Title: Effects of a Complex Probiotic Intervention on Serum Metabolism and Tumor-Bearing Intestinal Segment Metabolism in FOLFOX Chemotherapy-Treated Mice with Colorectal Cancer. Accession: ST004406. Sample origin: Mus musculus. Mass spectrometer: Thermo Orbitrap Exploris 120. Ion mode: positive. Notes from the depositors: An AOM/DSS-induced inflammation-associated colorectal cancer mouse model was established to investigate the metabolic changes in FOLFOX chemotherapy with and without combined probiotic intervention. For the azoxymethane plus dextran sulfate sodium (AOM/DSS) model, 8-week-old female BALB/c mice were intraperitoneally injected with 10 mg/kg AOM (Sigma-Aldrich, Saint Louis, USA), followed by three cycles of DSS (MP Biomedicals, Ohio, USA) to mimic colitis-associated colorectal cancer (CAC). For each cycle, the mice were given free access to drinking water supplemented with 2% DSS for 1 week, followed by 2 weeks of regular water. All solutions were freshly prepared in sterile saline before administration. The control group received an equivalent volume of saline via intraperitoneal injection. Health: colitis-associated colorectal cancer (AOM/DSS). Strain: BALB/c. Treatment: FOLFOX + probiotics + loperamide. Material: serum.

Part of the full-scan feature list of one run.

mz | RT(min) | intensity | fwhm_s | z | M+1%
196.023 | 2.78 | 1.4e6 | 5 | - | -
246.095 | 2.78 | 9.7e5 | 3 | - | -
122.081 | 2.78 | 5.3e5 | 14 | - | -
641.226 | 2.78 | 3.7e5 | 3 | - | -
244.079 | 2.78 | 3.1e5 | 9 | - | -
307.044 | 2.78 | 2.3e5 | 10 | - | -
199.999 | 2.78 | 2.1e5 | 39 | - | -
245.066 | 2.78 | 1.9e5 | 5 | - | -
266.173 | 2.78 | 1.4e5 | 6 | - | -
128.082 | 2.78 | 1.2e5 | 18 | - | -
145.076 | 2.78 | 1.0e5 | 8 | - | -
198.021 | 2.78 | 1.0e5 | 5 | - | -
162.055 | 2.78 | 9.4e4 | 7 | - | -
413.084 | 2.78 | 8.9e4 | 5 | - | -
183.088 | 2.78 | 8.6e4 | 6 | - | -
198.124 | 2.78 | 8.1e4 | 9 | - | -
548.161 | 2.78 | 7.7e4 | 4 | - | -
105.066 | 2.78 | 7.0e4 | 7 | - | -
124.051 | 2.78 | 6.0e4 | 7 | - | -
185.071 | 2.78 | 5.7e4 | 6 | - | -
176.011 | 2.79 | 1.9e6 | 3 | - | -
158.067 | 2.79 | 1.4e6 | 4 | - | -
140.068 | 2.79 | 1.1e6 | 5 | 1 | 6
430.316 | 2.79 | 8.6e5 | 3 | - | -
224.113 | 2.79 | 7.1e5 | 3 | - | -
359.125 | 2.79 | 6.2e5 | 7 | - | -
239.100 | 2.79 | 5.8e5 | 3 | - | -
566.143 | 2.79 | 4.6e5 | 3 | - | -
267.095 | 2.79 | 4.6e5 | 3 | - | -
430.162 | 2.79 | 2.9e5 | 7 | - | -
85.028 | 2.79 | 2.6e5 | 3 | - | -
291.070 | 2.79 | 2.4e5 | 6 | - | -
283.069 | 2.79 | 2.3e5 | 4 | - | -
206.102 | 2.79 | 2.2e5 | 3 | - | -
386.124 | 2.79 | 2.2e5 | 14 | - | -
288.087 | 2.79 | 2.2e5 | 6 | - | -
302.064 | 2.79 | 2.1e5 | 9 | 1 | 30
402.057 | 2.79 | 2.1e5 | 4 | - | -
116.047 | 2.79 | 2.0e5 | 3 | - | -
477.213 | 2.79 | 1.9e5 | 4 | - | -
114.055 | 2.79 | 1.4e5 | 5 | - | -
115.061 | 2.79 | 1.3e5 | 4 | - | -
139.061 | 2.79 | 1.3e5 | 16 | - | -
457.162 | 2.79 | 1.2e5 | 5 | - | -
305.084 | 2.79 | 1.1e5 | 5 | - | -
291.033 | 2.79 | 1.0e5 | 4 | - | -
184.046 | 2.79 | 1.0e5 | 10 | - | -
98.035 | 2.79 | 9.7e4 | 3 | - | -
289.072 | 2.79 | 9.2e4 | 8 | - | -
142.977 | 2.79 | 9.0e4 | 4 | - | -
265.116 | 2.79 | 8.1e4 | 6 | - | -
429.211 | 2.79 | 7.8e4 | 6 | - | -
264.096 | 2.79 | 6.8e4 | 5 | - | -
143.081 | 2.79 | 6.6e4 | 9 | - | -
132.066 | 2.79 | 6.4e4 | 3 | - | -
210.073 | 2.79 | 6.2e4 | 5 | - | -
310.235 | 2.79 | 5.9e4 | 5 | - | -
404.117 | 2.79 | 5.8e4 | 4 | - | -
195.123 | 2.79 | 5.8e4 | 10 | - | -
125.107 | 2.79 | 5.6e4 | 10 | - | -
376.101 | 2.79 | 5.5e4 | 5 | - | -
275.277 | 2.79 | 5.2e4 | 9 | - | -
290.076 | 2.80 | 2.4e6 | 3 | 2 | 20
279.039 | 2.80 | 1.4e6 | 6 | 1 | 10
200.044 | 2.80 | 1.3e6 | 3 | - | -
390.106 | 2.80 | 1.3e6 | 6 | - | -
383.116 | 2.80 | 1.2e6 | 5 | 1 | 15
582.121 | 2.80 | 1.1e6 | 3 | 1 | 21
282.013 | 2.80 | 1.1e6 | 4 | - | -
462.077 | 2.80 | 7.9e5 | 3 | - | -
671.237 | 2.80 | 7.4e5 | 3 | - | -
323.040 | 2.80 | 6.9e5 | 4 | - | -
435.058 | 2.80 | 6.2e5 | 3 | - | -
263.061 | 2.80 | 6.1e5 | 5 | - | -
363.090 | 2.80 | 4.9e5 | 6 | 1 | 17
220.557 | 2.80 | 4.6e5 | 3 | - | -
286.090 | 2.80 | 3.9e5 | 6 | - | -
278.574 | 2.80 | 3.4e5 | 3 | - | -
266.036 | 2.80 | 3.3e5 | 3 | - | -
673.235 | 2.80 | 3.2e5 | 4 | - | -
184.003 | 2.80 | 2.5e5 | 5 | - | -
307.026 | 2.80 | 2.3e5 | 6 | - | -
348.078 | 2.80 | 2.2e5 | 5 | - | -
459.102 | 2.80 | 2.2e5 | 5 | - | -
364.055 | 2.80 | 2.1e5 | 5 | - | -
265.592 | 2.80 | 1.9e5 | 3 | - | -
399.080 | 2.80 | 1.9e5 | 5 | - | -
158.996 | 2.80 | 1.8e5 | 6 | - | -
300.024 | 2.80 | 1.6e5 | 3 | - | -
151.039 | 2.80 | 1.6e5 | 3 | - | -
307.062 | 2.80 | 1.4e5 | 3 | - | -
386.147 | 2.80 | 1.3e5 | 5 | - | -
587.131 | 2.80 | 1.2e5 | 3 | - | -
296.021 | 2.80 | 1.1e5 | 3 | - | -
339.060 | 2.80 | 1.1e5 | 3 | - | -
301.061 | 2.80 | 9.9e4 | 3 | - | -
99.055 | 2.80 | 9.0e4 | 10 | - | -
221.064 | 2.80 | 8.3e4 | 3 | - | -
143.019 | 2.80 | 8.2e4 | 3 | - | -
556.273 | 2.80 | 7.8e4 | 4 | - | -
302.103 | 2.80 | 7.5e4 | 4 | - | -
306.031 | 2.80 | 5.4e4 | 6 | - | -
245.150 | 2.82 | 4.8e5 | 8 | - | -
315.087 | 2.82 | 9.5e4 | 8 | - | -
171.113 | 2.82 | 8.4e4 | 6 | - | -
252.157 | 2.82 | 7.6e4 | 5 | - | -
187.048 | 2.82 | 6.8e4 | 8 | - | -
197.054 | 2.82 | 6.5e4 | 5 | - | -
88.087 | 2.82 | 6.3e4 | 8 | - | -
215.064 | 2.82 | 5.9e4 | 3 | - | -
278.077 | 2.83 | 1.3e6 | 4 | - | -
263.074 | 2.83 | 6.0e5 | 5 | - | -
552.330 | 2.83 | 5.3e5 | 3 | - | -
111.017 | 2.83 | 4.2e5 | 7 | - | -
275.089 | 2.83 | 3.8e5 | 3 | - | -
212.114 | 2.83 | 3.0e5 | 3 | - | -
117.102 | 2.83 | 3.0e5 | 7 | - | -
379.064 | 2.83 | 2.6e5 | 9 | - | -
302.085 | 2.83 | 2.2e5 | 5 | 1 | 31
574.314 | 2.83 | 2.0e5 | 3 | - | -
330.098 | 2.83 | 1.3e5 | 5 | - | -
218.064 | 2.83 | 1.2e5 | 5 | - | -
87.055 | 2.83 | 9.5e4 | 18 | - | -
250.178 | 2.83 | 8.0e4 | 6 | - | -
518.323 | 2.83 | 7.9e4 | 5 | - | -
431.165 | 2.83 | 6.9e4 | 5 | - | -
216.048 | 2.83 | 6.7e4 | 3 | - | -
277.089 | 2.84 | 1.5e6 | 3 | - | -
259.115 | 2.84 | 1.1e6 | 3 | - | -
392.105 | 2.84 | 6.6e5 | 6 | 1 | 23
530.830 | 2.84 | 6.3e5 | 3 | 2 | 50
541.817 | 2.84 | 5.3e5 | 3 | 2 | 70
114.066 | 2.84 | 5.2e5 | 18 | - | -
293.063 | 2.84 | 4.6e5 | 3 | - | -
294.050 | 2.84 | 3.7e5 | 4 | - | -
319.103 | 2.84 | 3.1e5 | 3 | - | -
103.087 | 2.84 | 1.8e5 | 4 | - | -
318.059 | 2.84 | 1.5e5 | 5 | - | -
163.050 | 2.84 | 1.1e5 | 18 | - | -
126.991 | 2.84 | 1.1e5 | 10 | - | -
197.140 | 2.84 | 1.0e5 | 7 | - | -
309.042 | 2.84 | 9.5e4 | 7 | - | -
225.207 | 2.84 | 8.3e4 | 19 | - | -
386.288 | 2.84 | 7.3e4 | 5 | - | -
175.119 | 2.85 | 2.3e6 | 14 | - | -
104.053 | 2.85 | 1.6e6 | 5 | - | -
102.037 | 2.85 | 4.2e5 | 11 | - | -
148.043 | 2.85 | 3.0e5 | 3 | - | -
102.055 | 2.85 | 2.4e5 | 7 | - | -
346.223 | 2.85 | 2.2e5 | 3 | - | -
264.061 | 2.85 | 2.1e5 | 9 | - | -
269.054 | 2.85 | 1.9e5 | 4 | - | -
144.066 | 2.85 | 1.7e5 | 19 | - | -
215.139 | 2.85 | 1.4e5 | 3 | - | -
116.082 | 2.85 | 1.1e5 | 8 | - | -
161.128 | 2.85 | 1.1e5 | 13 | - | -
157.975 | 2.85 | 8.0e4 | 14 | - | -
183.113 | 2.85 | 6.8e4 | 3 | - | -
246.134 | 2.86 | 2.3e6 | 3 | - | -
239.100 | 2.86 | 1.3e6 | 3 | - | -
221.092 | 2.86 | 9.7e5 | 4 | 1 | 13
120.048 | 2.86 | 8.7e5 | 12 | - | -
148.097 | 2.86 | 8.5e5 | 3 | - | -
256.094 | 2.86 | 6.9e5 | 6 | - | -
255.074 | 2.86 | 5.2e5 | 3 | - | -
184.073 | 2.86 | 3.9e5 | 5 | - | -
144.982 | 2.86 | 3.5e5 | 13 | - | -
217.118 | 2.86 | 3.0e5 | 2 | - | -
138.041 | 2.86 | 2.9e5 | 6 | - | -
297.121 | 2.86 | 2.6e5 | 4 | - | -
236.103 | 2.86 | 2.2e5 | 6 | - | -
249.085 | 2.86 | 2.1e5 | 5 | - | -
525.102 | 2.86 | 1.9e5 | 3 | - | -
169.061 | 2.86 | 1.9e5 | 14 | - | -
129.102 | 2.86 | 1.5e5 | 19 | - | -
151.058 | 2.86 | 1.4e5 | 3 | - | -
170.092 | 2.86 | 1.2e5 | 10 | - | -
108.011 | 2.87 | 2.0e6 | 3 | - | -
126.016 | 2.87 | 1.4e6 | 3 | - | -
127.021 | 2.87 | 1.1e6 | 3 | - | -
126.028 | 2.87 | 1.0e6 | 3 | - | -
89.035 | 2.87 | 8.7e5 | 14 | - | -
126.027 | 2.87 | 7.3e5 | 3 | - | -
156.077 | 2.87 | 7.2e5 | 5 | - | -
126.030 | 2.87 | 6.0e5 | 2 | - | -
204.995 | 2.87 | 5.4e5 | 5 | - | -
496.340 | 2.87 | 4.4e5 | 5 | 1 | 32
707.562 | 2.87 | 4.0e5 | 5 | 2 | 45
518.092 | 2.87 | 3.7e5 | 3 | - | -
143.048 | 2.87 | 3.2e5 | 3 | - | -
218.093 | 2.87 | 3.2e5 | 13 | - | -
762.083 | 2.87 | 2.4e5 | 4 | 2 | 54
541.018 | 2.87 | 2.3e5 | 4 | - | -
286.122 | 2.87 | 2.2e5 | 3 | - | -
843.569 | 2.87 | 2.1e5 | 4 | 1 | 82
957.591 | 2.87 | 2.1e5 | 3 | 1 | 88
330.010 | 2.87 | 2.1e5 | 7 | - | -
242.079 | 2.87 | 2.0e5 | 3 | - | -
825.591 | 2.87 | 1.9e5 | 3 | - | -
835.582 | 2.87 | 1.7e5 | 4 | 1 | 71
